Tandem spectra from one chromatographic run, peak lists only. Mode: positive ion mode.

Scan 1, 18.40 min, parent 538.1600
147.0652 32
149.0445 56
149.0621 9
150.0439 6
151.0411 16
221.0836 17
223.0655 11
225.0584 5
281.0506 87
282.0509 37
283.0478 100
299.0605 37
300.0616 20
301.0579 43
326.9639 7
327.9671 4
328.9629 17
341.0177 9
342.0171 4
343.0150 22
344.9738 4
345.9750 4
346.9731 18
361.0252 10
415.0328 13
416.0346 11
417.0337 77
505.1083 6

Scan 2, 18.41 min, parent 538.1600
281.0695 11
282.0498 6
282.9869 17
299.0211 1
301.0557 2
504.2317 3
505.0408 43
519.6306 1
521.0077 100

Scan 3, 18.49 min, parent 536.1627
147.0653 25
149.0445 41
167.0551 3
207.0326 3
221.0840 14
223.0633 9
225.0425 4
239.0948 3
281.0506 100
299.0609 46
326.9649 19
341.0172 15
344.9755 15
355.0692 3
359.0277 6
399.0061 1
415.0359 32

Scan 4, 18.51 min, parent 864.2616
147.0649 9
149.0445 11
160.0222 5
207.0303 8
221.0838 5
223.0635 8
237.0789 72
266.9987 17
281.0496 34
285.0104 23
294.8542 5
299.0609 22
341.0168 40
345.9934 4
355.0688 100
359.0283 22
371.0998 7
415.0327 8
429.0847 8
446.2034 4
456.3786 5
469.2026 4
673.5832 4
708.0325 5
809.9026 5
846.6844 4

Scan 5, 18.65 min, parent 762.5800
124.9995 3
127.0037 1
184.0730 100
185.0765 42
186.0773 48
187.0809 10
188.0817 2

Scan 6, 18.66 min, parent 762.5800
183.9646 100
184.9661 51
185.9790 56
186.9870 13
187.9926 2
499.3547 1

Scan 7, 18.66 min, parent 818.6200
183.9794 100
227.1025 1
532.3547 1
656.6672 1
677.5358 3
759.4629 5
760.5601 26
780.5506 11
781.6312 1

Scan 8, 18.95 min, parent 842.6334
93.9710 3
93.9731 3
116.1058 3
146.9815 33
184.0729 44
218.7806 3
243.0217 3
376.9832 4
392.8546 3
465.1070 4
481.7079 3
509.3912 3
521.8275 3
594.8127 3
637.5164 19
648.9364 3
659.5001 100
783.4897 16

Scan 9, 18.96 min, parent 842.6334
184.0851 1
502.3363 2
657.5916 3
659.5190 12
783.4368 100
784.5309 52

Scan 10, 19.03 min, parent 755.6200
124.9996 2
184.0732 100
185.0767 24
186.0774 10
755.6204 5

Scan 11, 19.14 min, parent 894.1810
682.9794 4
756.8536 6
770.9400 71
786.8442 86
787.5823 3
788.5786 2
845.0381 28
858.1307 6
858.9915 54
861.0540 8
875.0353 5
876.3705 55
877.0330 100
878.0404 4
878.9011 2

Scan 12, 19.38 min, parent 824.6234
117.1053 2
184.0729 100
185.0764 19
186.0769 7
198.0886 17
283.9823 3
312.8790 3
325.3438 3
487.1685 3
641.5996 3
648.4412 3
824.6218 5

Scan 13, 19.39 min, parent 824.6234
183.9828 42
185.0023 5
186.0040 4
198.0534 12
329.1899 2
343.2733 1
375.1159 1
400.3549 5
462.1107 1
504.2949 1
505.3423 4
518.3886 1
526.2891 7
579.5549 3
589.6093 2
602.7029 1
630.7805 1
641.5963 4
670.5395 2
682.2903 2
689.0405 3
696.4018 3
701.5201 2
743.1285 2
764.5021 12
765.5104 47
766.4979 100
806.4898 3

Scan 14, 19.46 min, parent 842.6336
184.0346 5
458.2335 5
462.2177 1
484.4398 1
505.4540 1
528.3162 1
532.2930 1
546.2441 2
560.3779 2
656.6926 2
657.4987 11
701.6608 1
723.3676 1
782.5022 3
783.4095 31
784.4501 100
786.2784 3
788.4308 1
806.5951 1
818.3947 1
824.5100 2

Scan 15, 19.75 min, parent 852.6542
184.2167 8
464.2557 3
466.2834 2
471.2242 9
490.3204 22
491.2232 6
507.4067 6
516.3486 4
572.3387 2
596.4743 4
609.5005 4
669.6171 5
711.3555 12
716.3953 4
728.4988 4
765.4212 5
770.6636 4
790.1639 2
792.3316 7
793.6216 56
794.5195 100
795.1296 4
806.4856 6
817.6533 8
820.5046 3
833.7904 4
834.7844 25
835.6714 9

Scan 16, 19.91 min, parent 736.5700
124.9996 3
184.0732 100
185.0766 26
186.0774 10

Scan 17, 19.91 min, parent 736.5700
184.0290 100
184.9937 35
186.0114 12
497.3699 1

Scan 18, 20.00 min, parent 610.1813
147.0654 7
149.0446 12
207.0318 1
221.0840 33
225.0422 2
239.0947 7
266.9986 16
281.0508 23
285.0093 16
299.0611 10
326.9652 4
339.0378 1
341.0172 1
344.9758 3
355.0691 100
400.9839 16
415.0359 11
418.9945 3
489.0544 3

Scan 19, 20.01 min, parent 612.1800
147.0653 11
149.0446 20
221.0840 38
222.0845 11
223.0805 16
239.0947 7
266.9985 14
267.9986 7
268.9955 11
281.0508 22
282.0509 10
283.0478 15
285.0093 16
286.0094 7
287.0061 11
299.0610 9
300.0615 4
301.0581 7
355.0693 66
356.0700 47
357.0671 100
400.9829 7
401.9837 8
402.9817 20
415.0354 4
416.0359 5
417.0339 13
420.9920 4

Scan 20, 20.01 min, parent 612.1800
221.0614 6
222.0738 2
223.0877 3
266.9952 2
269.0375 2
281.0529 5
282.0350 3
283.0414 4
355.0827 70
356.0750 53
357.0384 100
371.0857 3
372.0561 2
373.0571 5
416.9914 2
491.0716 1
578.0784 2
579.0682 7
594.0751 2
595.0905 3

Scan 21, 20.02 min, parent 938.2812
147.0654 9
149.0450 12
189.1483 3
202.9842 2
207.0332 6
221.0847 8
223.0626 13
225.0425 11
237.0789 64
266.9986 28
281.0508 40
285.0090 28
299.0613 18
311.0985 4
341.0172 63
351.0695 2
355.0691 100
359.0277 26
371.1017 5
400.1933 3
415.0358 6
429.0855 10
445.4195 2
541.3837 3
695.0625 2
748.4574 3
815.8824 3
885.6932 3

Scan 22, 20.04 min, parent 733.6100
184.0231 100
185.0361 31
186.0685 12
715.6099 16

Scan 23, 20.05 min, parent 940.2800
267.0380 9
269.2013 6
281.0193 11
282.2158 6
340.9803 22
342.0574 9
342.9609 6
355.0571 55
356.0870 33
357.0228 34
371.1415 14
372.2215 7
373.1703 10
429.0538 78
430.0871 49
431.0516 78
445.1121 9
446.1135 4
447.1763 13
503.0731 7
504.0870 5
505.0745 17
521.0811 5
652.2854 9
875.2156 5
889.9816 18
891.0669 100
905.1125 47

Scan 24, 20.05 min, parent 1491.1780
713.5690 2
731.5660 55
745.6302 2
760.5413 80
774.5827 9
863.6752 1
884.5762 2
914.6843 1
943.5881 100
1432.0327 2

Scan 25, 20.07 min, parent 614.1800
147.0652 16
149.0444 29
151.0413 15
221.0837 33
222.0840 20
223.0802 38
241.0915 9
266.9985 12
267.9977 11
268.9951 25
269.9965 8
281.0511 13
282.0507 15
283.0480 30
285.0090 13
286.0089 11
287.0060 31
288.0073 10
301.0583 13
355.0689 22
356.0698 28
357.0667 100
358.0675 47
359.0650 62
402.9811 17
403.9816 11
404.9803 22
419.0332 10

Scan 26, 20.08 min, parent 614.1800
221.0539 3
222.1299 2
223.0479 4
224.1551 2
266.9476 1
269.0479 3
270.0617 1
281.1865 3
282.0861 2
282.9969 5
284.0469 2
285.0013 2
355.0273 18
356.0791 24
357.0374 100
358.0299 41
359.0394 65
371.9931 1
373.1665 4
374.0482 3
375.0865 3
417.0358 1
419.0352 1
492.9997 1
581.0143 11
597.0228 4

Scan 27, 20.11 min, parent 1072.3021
250.9682 5
266.9589 5
267.9467 5
280.9975 27
282.0419 6
284.8848 3
340.9109 21
342.1707 8
354.9604 62
355.9505 30
371.0331 10
372.0985 11
428.9467 36
429.9354 38
445.0961 11
445.9923 14
503.0539 24
504.0175 27
520.0143 3
576.6808 10
578.0643 5
800.0471 4
816.1173 3
816.7408 3
1021.1136 4
1022.0741 8
1036.3047 10
1037.9215 100

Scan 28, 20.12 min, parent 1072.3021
221.2744 2
250.8871 4
265.0538 3
266.9701 9
268.9346 3
271.0290 2
281.0673 32
285.0202 4
299.1566 2
324.9760 7
341.0139 13
344.8285 2
355.0124 100
371.0869 27
415.0733 2
429.0177 67
445.0306 15
503.0383 46
519.0811 5
577.1539 10
649.4386 2
725.2936 2
798.8392 5
1020.0473 2
1021.0765 4
1034.8644 3
1036.2227 20
1037.1713 67

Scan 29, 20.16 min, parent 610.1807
147.0654 7
149.0446 12
207.0319 1
221.0841 33
225.0425 2
239.0947 7
266.9986 16
281.0508 23
285.0093 16
299.0612 10
326.9653 3
341.0172 1
344.9756 2
355.0692 100
400.9838 17
415.0360 10
418.9946 3
489.0556 2

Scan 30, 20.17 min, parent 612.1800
147.0653 10
149.0445 18
151.0414 3
221.0840 35
222.0844 10
223.0809 14
239.0946 7
266.9981 11
267.9987 6
268.9956 10
281.0503 18
282.0513 7
283.0475 15
285.0093 15
286.0092 6
287.0064 10
299.0608 9
300.0616 3
301.0585 7
355.0690 58
356.0704 34
357.0670 100
400.9830 6
401.9832 6
402.9817 22
415.0381 3
417.0333 14
420.9890 3

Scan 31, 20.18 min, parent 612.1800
221.0734 6
222.1484 2
223.0708 3
266.9843 1
269.0213 2
281.0524 5
282.0978 2
283.0745 3
355.0639 59
356.1280 44
357.0747 100
358.0881 1
371.1084 2
372.1036 2
373.0518 6
417.1543 1
579.0311 7
595.0662 4

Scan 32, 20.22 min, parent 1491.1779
706.6648 2
713.6893 1
714.6470 2
730.5979 2
731.5723 63
732.5403 56
745.6017 4
746.6250 5
760.5059 84
761.5190 76
762.2900 1
774.6149 10
775.5981 9
786.5331 2
863.7200 2
864.5680 1
884.4531 2
885.5062 3
914.5867 3
915.6163 1
943.5635 100
944.5544 100
1433.1520 2

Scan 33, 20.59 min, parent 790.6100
124.9994 4
127.0036 1
184.0729 100
185.0765 40
186.0772 39
187.0808 7
188.0826 1

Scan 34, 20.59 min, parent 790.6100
184.0053 100
185.0040 42
186.0013 39
187.0070 7
188.0007 2
527.4227 1

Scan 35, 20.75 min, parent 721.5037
138.9248 7
167.1319 5
184.0731 100
185.0757 12
201.1288 7
207.1779 5
215.0484 5
280.3000 15
297.1303 6
321.0238 5
321.0586 5
384.1324 6
488.7850 5
495.2324 9
578.7402 6
663.1760 5

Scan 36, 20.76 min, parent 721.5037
184.0802 100
278.2027 12
280.2911 9
429.2846 7
434.2907 4
523.4066 2
575.6039 3
596.7194 3
597.5883 7
642.3955 3
663.4949 34

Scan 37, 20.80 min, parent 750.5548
95.0850 1
124.9998 2
146.9813 8
184.0729 100
185.0763 24
186.0770 6
212.9065 1
226.1715 1
261.8452 1
357.8841 1
361.2746 1
387.2888 4
495.2664 17
551.3273 35
604.5281 2
607.3909 26
625.5073 2
626.5191 4
658.3203 2
663.4511 6
666.9550 1
686.8662 1

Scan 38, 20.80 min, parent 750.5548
184.0153 28
185.0463 4
186.1665 1
361.3118 1
364.2339 9
387.2717 5
390.3250 4
392.3141 4
607.4438 11
609.4813 1
625.5405 14
626.5124 12
651.6552 1
663.4274 100
706.4905 1
732.6030 4

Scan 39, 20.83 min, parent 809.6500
184.0261 100
184.8650 1
625.4537 10
626.5027 8
749.4553 65
750.4508 38
751.5424 1
791.5862 17

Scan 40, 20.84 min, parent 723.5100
184.0613 20
185.0599 3
186.0175 11
308.9066 1
319.2520 2
341.2122 1
429.3274 2
577.5969 4
582.5785 3
597.4764 2
598.7501 7
599.6030 10
607.6094 8
608.3914 7
625.5966 2
663.4058 37
664.3973 100
666.2405 2
704.5130 1
705.5651 9
706.5744 5

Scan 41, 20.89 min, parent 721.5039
124.9994 2
184.0729 100
185.0765 28
186.0772 15
187.0811 1

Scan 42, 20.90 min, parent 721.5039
184.0211 100
184.9903 38
186.0951 22
186.9843 2
280.2650 2
281.2487 2
479.3923 5
480.4070 5
481.3245 7
482.2674 2
575.6274 2
597.7737 2
704.5236 2

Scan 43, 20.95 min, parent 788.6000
183.9995 100
184.9801 20
185.9565 5
504.1829 1
525.3990 1
729.4604 1

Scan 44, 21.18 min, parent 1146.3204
284.1074 5
341.0863 7
341.9756 8
354.8918 17
356.3224 3
371.3292 7
416.0230 5
429.1558 94
430.0719 32
445.3444 4
446.1021 14
504.0125 11
520.2077 5
873.7461 6
1107.0034 7
1111.2687 50
1112.2317 100

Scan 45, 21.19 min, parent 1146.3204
251.1466 10
268.7702 2
281.0246 3
281.9565 13
284.9601 3
327.0782 9
341.0883 14
354.0969 4
355.1283 31
371.1387 10
429.0319 59
445.0624 8
502.8976 16
515.3759 6
518.5312 6
519.2195 2
650.5792 4
799.1868 4
1110.2238 16
1111.1710 100

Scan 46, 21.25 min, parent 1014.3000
268.0831 8
281.1374 22
282.1802 13
283.0734 10
299.2404 7
340.9515 10
342.1140 8
355.0641 68
356.1345 27
357.1587 8
371.1045 21
372.1975 11
373.1754 9
429.0919 76
430.0911 46
431.1824 44
445.1344 10
446.1202 7
447.1677 14
503.0505 40
504.0291 30
505.0144 65
963.3451 16
964.2567 20
965.2118 100
965.9134 9
978.4968 12
979.2551 23

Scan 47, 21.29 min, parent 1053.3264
295.0399 56
310.1997 18
624.0449 20
835.4155 22
968.5031 100
993.3081 13
1035.7241 85
1044.1031 53

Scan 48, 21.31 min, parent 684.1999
147.0654 12
149.0446 20
167.0552 1
207.0320 12
209.0112 1
221.0840 43
223.0634 6
225.0425 19
239.0946 8
266.9985 12
281.0507 18
285.0092 11
295.1027 3
299.0611 9
324.9869 2
326.9654 1
341.0172 100
355.0692 59
359.0278 45
400.9839 16
415.0360 3
418.9950 3
429.0880 38
475.0028 7
489.0540 2

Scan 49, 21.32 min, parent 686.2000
147.0653 24
149.0445 41
207.0319 18
221.0839 64
222.0843 18
223.0795 22
225.0426 30
239.0946 13
266.9985 16
281.0506 23
282.0510 11
283.0477 13
285.0092 17
299.0609 10
341.0171 96
342.0176 61
343.0150 100
355.0691 48
356.0698 29
357.0669 48
359.0277 43
360.0286 23
361.0256 44
400.9838 11
402.9816 18
429.0881 17
430.0884 14
431.0859 31

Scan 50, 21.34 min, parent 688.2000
147.0654 18
149.0445 33
207.0321 13
221.0838 43
222.0844 19
223.0801 33
225.0431 19
227.0391 16
283.0480 17
287.0066 11
341.0166 34
342.0176 37
343.0148 100
344.0151 45
345.0128 38
355.0697 21
356.0699 22
357.0670 57
358.0671 23
359.0623 25
360.0280 18
361.0253 46
362.0255 21
363.0236 18
402.9814 16
431.0857 31
432.0862 20
433.0838 26

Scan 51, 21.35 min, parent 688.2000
221.0698 3
222.0379 2
223.0776 2
266.9335 1
268.8832 1
281.0150 1
282.9623 2
296.9989 2
340.9547 5
341.9280 6
342.9105 16
343.9605 8
344.9296 8
354.9529 6
356.0071 6
356.9851 22
357.9835 9
358.9710 12
360.8753 1
429.0040 15
430.0408 30
431.0023 100
431.9835 55
432.9809 83
447.0143 3
449.0841 2
654.9550 1
670.9982 2

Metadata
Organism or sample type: Homo sapiens
Mass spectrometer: LTQ Velos ETD
Clinical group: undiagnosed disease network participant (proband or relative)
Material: blood plasma
Method: LC-MS/MS lipidomics, positive mode
Dataset: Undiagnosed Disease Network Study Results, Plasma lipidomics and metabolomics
